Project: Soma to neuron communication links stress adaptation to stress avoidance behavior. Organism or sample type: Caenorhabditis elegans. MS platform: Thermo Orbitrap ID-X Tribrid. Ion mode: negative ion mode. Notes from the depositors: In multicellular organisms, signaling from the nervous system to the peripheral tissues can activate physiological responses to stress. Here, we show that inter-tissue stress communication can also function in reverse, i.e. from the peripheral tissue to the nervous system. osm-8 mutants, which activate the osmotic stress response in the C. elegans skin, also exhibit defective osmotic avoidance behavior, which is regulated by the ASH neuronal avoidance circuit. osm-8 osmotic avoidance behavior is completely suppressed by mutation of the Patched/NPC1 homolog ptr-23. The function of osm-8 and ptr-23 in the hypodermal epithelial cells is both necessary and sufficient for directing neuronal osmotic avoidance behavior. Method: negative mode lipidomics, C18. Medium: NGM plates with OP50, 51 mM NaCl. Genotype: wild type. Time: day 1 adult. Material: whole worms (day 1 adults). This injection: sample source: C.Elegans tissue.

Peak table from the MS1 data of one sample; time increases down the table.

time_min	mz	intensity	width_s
6.05	479.224	2.2e5	11
6.05	565.285	1.4e5	11
6.05	507.245	1.2e5	15
6.05	589.305	1.1e5	8
6.05	603.321	9.0e4	9
6.05	281.139	7.9e4	33
6.05	314.010	6.4e4	20
6.05	591.338	4.9e4	36
6.05	376.205	4.9e4	11
6.05	469.353	4.7e4	11
6.08	774.528	7.6e4	15
6.08	844.512	7.5e4	9
6.08	861.502	7.5e4	11
6.08	390.312	5.9e4	68
6.08	315.218	5.8e4	20
6.08	369.228	5.4e4	33
6.08	383.316	5.2e4	20
6.08	433.281	4.8e4	12
6.08	471.296	4.6e4	49
6.10	940.531	2.4e5	12
6.10	782.497	2.0e5	9
6.10	495.442	9.0e4	26
6.10	297.171	7.5e4	102
6.10	260.158	4.8e4	6
6.10	425.291	4.7e4	56
6.13	465.431	2.3e5	43
6.13	882.549	2.2e5	8
6.13	778.502	6.1e4	14
6.13	370.304	5.1e4	46
6.13	395.316	5.1e4	20
6.13	311.113	5.0e4	15
6.13	457.317	4.8e4	18
6.13	302.132	4.6e4	8
6.15	856.570	9.2e4	21
6.15	764.486	6.4e4	18
6.18	454.353	1.9e5	6
6.18	746.498	1.7e5	11
6.18	896.565	1.4e5	14
6.18	886.581	7.8e4	23
6.21	808.513	2.5e5	14
